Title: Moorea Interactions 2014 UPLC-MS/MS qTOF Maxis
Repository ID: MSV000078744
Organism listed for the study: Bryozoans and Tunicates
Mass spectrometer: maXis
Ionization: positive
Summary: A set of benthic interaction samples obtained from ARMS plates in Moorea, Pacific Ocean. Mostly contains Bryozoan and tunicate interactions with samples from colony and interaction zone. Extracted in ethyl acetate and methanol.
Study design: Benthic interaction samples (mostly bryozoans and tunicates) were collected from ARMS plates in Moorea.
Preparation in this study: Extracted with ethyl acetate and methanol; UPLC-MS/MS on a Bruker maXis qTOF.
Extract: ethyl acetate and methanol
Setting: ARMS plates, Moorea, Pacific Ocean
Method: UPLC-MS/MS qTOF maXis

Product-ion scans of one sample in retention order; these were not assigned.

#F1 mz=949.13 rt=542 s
103.94 36
104.74 37
164.65 58
345.45 45
406.80 36
470.67 35
476.54 61
485.55 41
486.57 68
543.22 35
554.51 83
557.47 198
558.13 35
558.46 71
558.53 39
559.25 35
559.41 59
559.48 999
560.48 370
560.58 43
561.49 71
562.44 41
563.44 37
586.41 40
613.38 37
727.21 38
813.99 38
944.04 48

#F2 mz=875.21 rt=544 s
373.62 22
412.59 173
413.60 55
485.57 999
486.57 289
487.57 82

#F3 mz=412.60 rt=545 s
49.49 61
53.92 78
84.63 59
89.08 68
95.34 60
120.90 65
126.80 64
148.86 56
154.84 54
158.72 57
162.89 61
166.35 64
170.73 273
170.84 64
171.73 110
185.83 75
188.71 796
189.71 60
212.19 56
212.82 61
236.16 56
272.65 77
300.65 999
301.66 254
318.63 56
331.73 59
366.60 61
412.60 603

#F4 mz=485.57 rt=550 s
124.93 24
139.84 27
164.04 28
165.83 34
207.07 31
236.99 26
243.70 50
255.84 26
261.68 170
275.47 32
282.89 24
309.67 24
353.00 29
368.30 24
373.25 24
373.62 419
374.63 101
375.63 53
390.65 31
396.58 32
398.83 27
452.28 25
482.03 27
482.52 27
482.56 25
482.74 27
483.50 26
485.57 999

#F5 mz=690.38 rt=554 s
74.54 109
180.79 113
183.78 509
219.19 127
250.69 103
264.43 98
308.66 180
319.71 107
320.76 100
334.70 111
338.64 172
372.63 260
374.64 140
406.57 277
407.58 137
560.50 105
609.49 236
626.49 111
631.43 236
632.43 185
674.57 133
686.35 100
686.45 117
686.49 107
687.36 148
687.47 142
688.38 234
690.38 999

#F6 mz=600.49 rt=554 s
64.64 95
115.88 95
134.90 97
142.71 133
149.88 90
235.71 114
257.74 137
268.70 95
276.69 105
292.20 107
303.78 101
316.62 93
364.53 107
383.64 90
402.60 109
419.93 105
420.58 99
464.53 118
468.51 93
476.55 175
542.54 130
544.45 95
562.77 95
596.43 99
597.46 139
598.48 248
598.58 109
600.49 999

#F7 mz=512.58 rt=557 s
50.11 31
83.06 45
87.46 29
138.89 30
141.36 37
142.71 272
144.70 33
160.88 31
229.87 38
255.85 81
256.86 40
264.83 29
273.83 37
274.69 31
282.80 118
312.77 35
316.51 30
354.76 32
407.23 35
421.77 30
444.41 33
492.96 30
509.07 32
510.57 53
512.52 28
512.58 999
512.68 77
512.76 34

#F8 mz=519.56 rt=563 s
50.07 103
76.85 99
108.93 103
117.97 131
148.86 101
180.83 99
190.80 289
201.76 97
207.80 97
208.78 162
231.76 164
236.77 97
249.74 999
250.76 103
277.68 230
295.67 238
297.69 103
349.68 97
358.67 97
362.56 93
407.61 131
408.63 107
441.10 95
450.53 95
456.62 95
500.60 114
516.58 107
519.54 280

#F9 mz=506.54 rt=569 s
149.86 173
224.74 153
236.72 161
276.70 230
280.67 218
290.76 173
292.69 145
294.60 238
326.70 153
332.68 149
350.65 177
360.65 165
379.74 165
392.26 149
392.59 270
407.27 222
424.13 169
432.51 214
434.50 201
441.59 161
446.50 161
446.64 157
485.59 165
485.64 157
503.57 189
503.61 250
504.53 778
506.54 999

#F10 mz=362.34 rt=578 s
61.99 195
106.17 226
126.96 294
140.75 184
158.71 999
164.83 258
226.58 189
229.80 205
236.80 179
241.75 179
246.73 205
262.71 237
286.55 231
288.63 179
293.52 237
294.61 263
301.77 200
304.68 205
332.21 215
344.60 342
346.62 310
347.77 252
354.35 184
360.59 200
360.62 394
360.64 710
362.58 305
362.65 174

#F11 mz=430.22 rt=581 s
89.16 398
108.93 227
146.84 325
148.78 219
149.72 292
158.71 999
158.86 309
176.80 349
178.82 227
182.91 430
183.78 260
194.79 325
199.82 252
202.77 487
206.72 365
226.58 244
300.69 244
340.58 252
346.48 252
409.32 268
426.64 398
427.53 414
427.60 252
428.54 349
428.55 235
428.64 276
430.56 381
430.58 414

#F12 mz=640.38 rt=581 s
57.33 82
94.93 85
106.74 82
142.87 90
158.71 85
180.75 97
230.62 85
230.80 87
252.66 134
260.30 85
286.48 94
288.81 94
289.79 99
320.66 130
324.69 562
332.76 90
338.64 999
339.65 212
340.66 186
353.78 85
388.62 94
635.43 92
636.43 83
638.42 87
640.37 120
640.39 106
640.47 195
640.52 104

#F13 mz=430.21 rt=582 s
57.54 363
78.44 370
122.84 280
122.88 342
124.46 265
158.71 908
164.86 265
178.82 272
216.74 203
226.58 999
226.91 245
232.98 168
255.84 238
304.76 168
334.67 280
358.67 280
368.72 342
371.70 196
374.72 210
414.59 286
428.43 349
428.57 238
428.62 245
428.65 231
428.68 231
430.53 238
430.55 224
430.59 238

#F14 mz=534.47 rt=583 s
90.99 448
132.89 476
142.71 906
150.91 448
152.84 775
164.89 373
254.87 383
262.74 383
300.43 448
328.67 486
342.73 401
348.67 486
374.57 392
376.68 411
464.49 476
464.52 579
470.63 383
473.58 458
486.60 401
530.57 915
530.70 401
531.53 411
531.54 532
532.01 430
532.51 999
532.55 738
534.53 439
534.62 448

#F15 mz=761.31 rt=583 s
183.42 258
183.78 999
206.84 258
226.58 258
260.64 242
298.63 258
310.76 268
319.65 247
324.74 278
352.33 252
355.55 293
378.17 242
384.65 283
388.68 350
420.21 247
468.59 283
518.53 757
519.53 283
520.53 304
530.57 288
639.50 268
697.34 330
724.31 258
756.39 309
757.36 448
758.36 273
759.29 314
761.32 608

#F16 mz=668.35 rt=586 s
118.61 152
136.83 140
138.85 135
158.71 149
181.87 132
194.83 149
219.00 137
232.53 140
234.68 146
249.74 135
254.75 140
262.76 160
292.72 137
294.46 146
320.66 123
329.77 157
338.65 126
340.65 172
398.51 126
407.49 137
569.51 129
602.34 135
609.59 198
656.29 129
665.49 132
666.44 140
668.35 999
668.44 192

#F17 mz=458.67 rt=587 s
91.21 89
124.89 112
162.68 105
178.31 96
208.78 91
254.69 112
259.81 93
288.71 98
332.75 107
361.72 140
373.61 105
384.62 121
389.62 100
398.64 86
399.68 112
400.61 107
402.62 91
402.68 124
414.69 93
441.62 105
455.58 89
455.61 91
456.50 124
456.53 119
456.59 168
456.66 159
458.60 318
458.67 999

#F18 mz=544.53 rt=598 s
141.63 243
142.70 254
146.77 238
168.78 309
183.64 233
188.82 269
200.73 233
210.87 238
255.86 294
276.78 238
284.83 299
310.79 228
311.79 441
312.75 254
378.41 233
386.55 274
414.68 238
540.55 355
540.59 365
540.66 542
541.67 299
542.32 243
542.52 360
542.55 497
542.61 421
544.54 740
544.57 999
544.63 238

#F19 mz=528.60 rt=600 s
75.36 70
93.04 72
107.90 70
120.52 80
124.88 83
175.66 83
218.74 74
265.47 70
268.85 74
281.79 96
300.71 74
318.42 76
354.62 72
415.81 81
460.55 72
461.53 72
486.56 80
502.00 92
524.52 96
525.45 76
525.57 101
525.95 87
526.34 81
526.45 121
526.55 334
526.66 78
528.56 999
528.99 94

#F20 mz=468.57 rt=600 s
69.25 377
76.65 566
88.18 566
115.86 511
115.87 533
124.73 466
136.90 444
162.76 422
180.78 333
182.78 400
253.64 389
274.35 322
276.70 433
294.65 366
318.73 577
328.60 511
328.63 433
334.66 322
335.41 333
407.55 322
465.43 433
466.40 533
466.44 511
466.52 333
466.56 588
467.02 433
468.43 466
468.54 999

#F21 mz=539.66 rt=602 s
69.68 185
123.84 181
124.09 201
127.50 197
132.88 232
142.70 987
148.89 220
162.87 228
179.78 181
234.74 205
239.79 216
255.83 775
282.78 197
283.75 197
283.82 401
301.79 181
310.77 610
312.79 216
329.59 201
354.66 205
397.23 240
417.50 244
472.54 216
535.52 295
536.43 468
537.50 279
539.53 256
539.62 999

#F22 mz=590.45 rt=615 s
52.41 144
137.99 114
147.86 119
148.87 114
182.83 114
204.87 124
250.72 144
273.69 119
282.80 119
283.83 159
335.78 126
337.79 212
401.45 124
418.61 131
468.62 129
526.57 119
551.00 124
552.54 126
553.97 126
568.45 124
579.53 126
586.55 273
587.47 177
587.55 126
587.62 357
588.45 142
588.55 230
590.46 999

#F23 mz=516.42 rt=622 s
67.99 52
116.86 59
116.90 56
220.79 62
250.56 62
250.68 55
280.67 71
347.30 58
358.64 67
364.60 59
370.64 64
386.58 64
389.39 60
391.63 66
416.65 62
418.66 55
446.77 68
456.59 55
486.60 70
487.43 58
501.42 90
512.58 71
512.59 58
512.66 71
513.61 91
514.41 66
516.42 999
516.62 121

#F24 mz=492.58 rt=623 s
105.31 67
106.67 59
108.84 63
141.96 63
158.70 75
208.73 70
223.76 62
226.56 74
230.71 63
250.69 64
254.64 71
268.68 237
312.62 77
320.70 62
380.38 59
380.61 999
381.62 174
402.63 62
429.65 67
433.53 60
465.07 70
465.74 59
470.44 70
487.62 62
490.44 88
490.49 82
492.55 710
492.62 62

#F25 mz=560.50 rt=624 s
110.86 173
123.88 222
180.78 195
231.54 165
234.77 165
240.17 176
262.71 165
304.67 165
311.77 169
336.59 496
428.64 173
448.53 661
450.14 184
450.52 169
462.57 184
475.55 169
500.41 169
500.58 229
515.36 169
516.42 165
556.54 338
556.59 274
557.54 413
558.48 334
558.52 372
558.56 496
560.37 274
560.46 999

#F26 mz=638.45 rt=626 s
46.87 77
112.10 90
114.00 82
116.78 71
128.88 67
160.79 77
172.79 73
176.79 70
178.77 120
179.77 70
184.92 82
188.73 103
193.70 70
206.72 181
218.59 70
224.70 999
225.70 107
226.57 95
226.69 67
235.74 81
242.68 155
261.68 83
263.69 125
569.53 99
569.58 67
634.41 112
638.31 90
638.35 93

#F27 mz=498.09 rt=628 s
113.91 227
115.38 313
138.81 282
152.07 306
158.71 784
206.80 331
223.75 362
226.58 999
236.73 245
284.80 227
310.65 239
311.59 288
318.67 233
320.68 227
325.64 239
342.66 270
349.65 257
380.71 288
428.56 288
438.58 251
440.64 239
450.68 233
494.47 497
494.57 263
495.49 263
495.53 558
496.01 239
498.48 233

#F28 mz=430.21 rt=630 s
90.83 183
122.87 309
139.93 140
158.65 251
158.71 975
158.84 203
176.69 154
192.80 203
204.82 145
221.79 203
226.58 290
226.71 188
262.73 179
274.68 227
288.79 212
290.68 150
292.75 135
294.67 169
304.72 208
319.63 154
343.66 82
370.68 270
372.62 154
394.64 179
414.64 179
428.59 208
430.53 241
430.56 999

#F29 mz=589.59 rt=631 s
111.44 219
149.81 196
149.86 269
150.82 205
187.64 265
192.76 196
217.77 201
218.81 214
237.72 210
277.83 214
283.82 990
284.82 328
311.81 575
333.69 201
370.54 201
416.69 283
442.58 205
443.60 205
461.06 219
477.55 201
479.43 201
586.38 338
586.48 374
586.51 694
587.49 424
587.52 356
589.49 561
589.57 999

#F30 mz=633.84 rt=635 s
90.83 133
103.93 136
175.22 130
175.84 139
202.80 151
204.70 166
225.71 145
226.57 999
248.66 157
260.68 127
285.81 145
294.45 154
320.66 127
338.63 420
350.65 130
362.65 148
401.58 136
462.57 154
466.52 142
502.47 130
571.46 130
629.50 136
630.45 182
630.47 182
630.51 303
630.59 133
631.45 197
631.53 154
